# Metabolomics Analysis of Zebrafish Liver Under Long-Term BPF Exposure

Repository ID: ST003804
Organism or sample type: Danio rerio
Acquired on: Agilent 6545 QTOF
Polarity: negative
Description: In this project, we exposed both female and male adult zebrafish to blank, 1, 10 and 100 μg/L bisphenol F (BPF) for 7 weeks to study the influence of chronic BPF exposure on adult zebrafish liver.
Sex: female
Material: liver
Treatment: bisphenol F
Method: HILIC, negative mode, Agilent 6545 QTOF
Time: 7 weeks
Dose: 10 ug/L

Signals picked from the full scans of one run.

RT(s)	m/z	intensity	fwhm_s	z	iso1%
405	635.1	3.1e2	4	-	-
407	648.2	3.6e2	13	-	-
408	969.2	3.7e2	5	-	-
409	766.1	4.1e2	7	-	-
409	263.1	3.5e2	7	-	-
411	157.1	3.1e2	34	-	-
413	321.1	3.4e2	4	-	-
415	145.0	3.5e2	7	-	-
420	114.0	3.4e2	6	-	-
421	560.9	3.2e2	23	-	-
426	96.0	3.3e2	21	-	-
427	73.0	3.6e2	7	-	-
428	87.0	3.4e2	14	-	-
429	193.0	4.3e2	9	-	-
430	327.0	3.3e2	4	-	-
431	83.0	3.7e2	15	-	-
431	177.0	3.3e2	11	-	-
431	105.9	3.3e2	31	-	-
432	166.1	3.6e2	19	-	-
438	121.0	2.6e2	13	-	-
444	695.1	3.7e2	5	-	-
445	930.2	3.4e2	7	-	-
447	157.1	3.2e2	23	-	-
450	96.0	2.7e2	6	-	-
456	275.0	3.4e2	5	-	-
456	87.0	2.8e2	5	-	-
457	294.0	3.8e2	5	-	-
457	305.0	3.6e2	7	-	-
458	124.0	4.2e2	5	-	-
458	175.0	3.2e2	9	-	-
458	254.9	2.8e2	8	-	-
461	166.1	3.5e2	30	-	-
462	143.1	4.1e2	37	-	-
462	519.1	2.7e2	4	-	-
462	101.1	2.6e2	9	-	-
464	260.0	2.7e2	10	-	-
465	763.2	3.8e2	16	-	-
467	445.1	4.2e2	5	-	-
467	535.0	2.8e2	6	-	-
468	77.0	2.7e2	22	-	-
474	161.0	4.1e2	15	-	-
479	209.0	4.3e2	10	-	-
483	445.0	3.9e2	7	-	-
483	528.0	3.7e2	16	-	-
486	96.0	2.8e2	15	-	-
489	85.0	3.3e2	7	-	-
492	250.0	4.1e2	6	-	-
498	155.0	2.9e2	11	-	-
501	226.9	3.2e2	4	-	-
502	163.0	3.0e2	5	-	-
504	96.0	3.4e2	20	-	-
508	154.9	3.3e2	7	-	-
509	115.1	3.9e2	33	-	-
514	483.0	4.2e2	14	-	-
514	77.0	3.9e2	46	-	-
516	143.1	3.1e2	11	-	-
519	167.0	3.8e2	8	-	-
519	97.0	3.6e2	17	-	-
530	276.9	4.4e2	8	-	-
531	166.9	3.7e2	8	-	-
532	222.9	3.3e2	6	-	-
535	140.9	3.6e2	8	-	-
539	97.0	2.8e2	5	-	-
543	143.1	2.8e2	38	-	-
561	97.0	3.5e2	24	-	-
563	302.1	3.8e2	6	-	-
577	174.0	2.4e2	7	-	-
580	81.0	3.0e2	23	-	-
581	97.0	3.6e2	28	-	-
586	143.1	2.9e2	18	-	-
604	238.9	4.0e2	6	-	-
611	232.9	3.6e2	73	-	-
617	174.0	3.2e2	16	-	-
621	115.1	3.9e2	118	-	-
623	560.9	3.1e2	9	-	-
633	81.0	3.6e2	27	-	-
646	293.2	3.8e2	205	-	-
646	97.0	2.7e2	11	-	-
649	97.0	3.2e2	12	-	-
649	560.9	2.6e2	23	-	-
650	156.9	2.8e2	15	-	-
651	107.9	2.6e2	9	-	-
659	97.0	3.8e2	14	-	-
660	81.0	2.9e2	7	-	-
666	232.9	2.8e2	11	-	-
673	143.1	2.9e2	20	-	-
678	560.9	2.6e2	20	-	-
687	87.0	2.6e2	13	-	-
693	81.0	3.3e2	13	-	-
695	97.0	2.9e2	19	-	-
706	560.9	2.8e2	13	-	-
707	85.0	2.4e2	8	-	-
733	194.9	3.0e2	23	-	-
734	85.0	2.4e2	12	-	-
735	123.9	2.9e2	15	-	-
745	115.1	2.9e2	5	-	-
753	81.0	3.1e2	39	-	-
755	97.0	2.4e2	15	-	-
773	293.2	2.9e2	6	-	-
774	96.0	4.3e2	35	-	-
785	293.2	2.8e2	6	-	-
794	293.2	3.5e2	17	-	-
805	339.9	2.7e2	13	-	-
806	81.0	3.0e2	20	-	-
820	115.1	3.3e2	21	-	-
830	89.0	3.8e2	11	-	-
832	96.0	3.2e2	9	-	-
841	77.0	3.5e2	21	-	-
849	293.2	2.5e2	8	-	-
872	337.9	2.7e2	8	-	-
877	77.0	3.0e2	5	-	-
892	77.0	3.5e2	14	-	-
896	133.0	3.4e2	22	-	-
907	77.0	3.2e2	5	-	-
932	123.9	2.9e2	20	-	-
952	96.0	3.6e2	38	-	-
957	293.2	4.4e2	49	-	-
968	281.0	3.6e2	30	-	-
969	415.0	2.9e2	16	-	-
974	325.0	3.3e2	6	-	-
981	265.0	3.0e2	16	-	-
985	246.0	2.8e2	14	-	-
1000	183.0	3.7e2	37	-	-
1000	265.0	2.6e2	10	-	-
1001	491.0	3.0e2	63	-	-
1005	85.0	3.7e2	22	-	-
1014	281.0	3.6e2	45	-	-
1019	103.0	3.9e2	48	-	-
1020	85.0	3.0e2	12	-	-
1022	183.0	2.9e2	17	-	-
1028	265.0	3.0e2	15	-	-
1030	196.0	3.9e2	31	-	-
1035	246.0	3.2e2	7	-	-
1038	325.0	2.9e2	12	-	-
1041	103.0	3.1e2	18	-	-
1055	281.0	3.6e2	14	-	-
1062	103.0	3.5e2	13	-	-
1062	246.0	3.0e2	6	-	-
1066	85.0	3.4e2	59	-	-
1070	183.0	2.5e2	7	-	-
1080	103.0	4.2e2	50	-	-
1093	491.0	3.0e2	49	-	-
1095	281.0	3.7e2	46	-	-
1104	196.0	4.0e2	29	-	-
1110	246.0	3.0e2	26	-	-
1111	491.0	3.2e2	23	-	-
1119	85.0	3.3e2	22	-	-
1124	281.0	3.2e2	14	-	-
1132	491.0	3.1e2	11	-	-
1137	445.0	4.0e2	234	-	-
1142	95.0	2.8e2	21	-	-
1143	325.0	2.9e2	19	-	-
1148	281.0	3.2e2	28	-	-
1154	246.0	3.2e2	10	-	-
1158	129.0	2.9e2	8	-	-
1159	491.0	3.1e2	15	-	-
1169	246.0	2.6e2	10	-	-
1171	415.0	2.6e2	8	-	-
1179	325.0	3.0e2	12	-	-
1182	85.0	3.6e2	36	-	-
1183	495.0	2.5e2	8	-	-
1194	95.0	3.4e2	29	-	-
1194	491.0	3.2e2	7	-	-
1197	246.0	3.0e2	13	-	-
1200	129.0	2.8e2	15	-	-
1202	183.0	2.7e2	14	-	-
1204	281.0	4.0e2	37	-	-
1208	196.0	3.5e2	55	-	-
1211	95.0	2.9e2	11	-	-
1228	325.0	2.8e2	59	-	-
1233	281.0	3.3e2	35	-	-
1236	246.0	2.4e2	12	-	-
1239	95.0	3.9e2	24	-	-
1261	325.0	2.8e2	16	-	-
1263	246.0	2.7e2	8	-	-
1263	183.0	2.4e2	8	-	-
1264	85.0	3.3e2	44	-	-
1264	281.0	3.2e2	18	-	-
1271	95.0	2.4e2	6	-	-
1272	325.0	2.4e2	10	-	-
1277	196.0	3.1e2	4	-	-
1281	281.0	3.8e2	22	-	-
1285	95.0	3.4e2	66	-	-
1293	85.0	3.1e2	15	-	-
1298	196.0	3.4e2	6	-	-
1299	491.0	2.7e2	12	-	-
1300	957.0	2.5e2	16	-	-
1309	325.0	2.9e2	28	-	-
1313	491.0	3.1e2	14	-	-
1320	103.0	3.5e2	14	-	-
1321	196.0	3.6e2	21	-	-
1325	415.0	2.5e2	11	-	-
1327	325.0	3.1e2	46	-	-
1330	103.0	4.4e2	12	-	-
1335	196.0	3.5e2	19	-	-
1337	246.0	3.1e2	42	-	-
1349	85.0	3.6e2	67	-	-
1363	491.0	2.9e2	42	-	-
1369	246.0	2.9e2	31	-	-
1372	196.0	3.7e2	49	-	-
1372	957.0	2.4e2	10	-	-
1379	129.0	2.7e2	9	-	-
1381	183.0	2.7e2	10	-	-
1387	95.0	3.4e2	16	-	-
1390	85.0	3.2e2	34	-	-
1394	491.0	2.8e2	32	-	-
1414	196.0	3.6e2	17	-	-
1415	495.0	2.9e2	9	-	-
1416	325.0	3.3e2	41	-	-
1417	129.0	2.7e2	6	-	-
1428	95.0	2.5e2	6	-	-
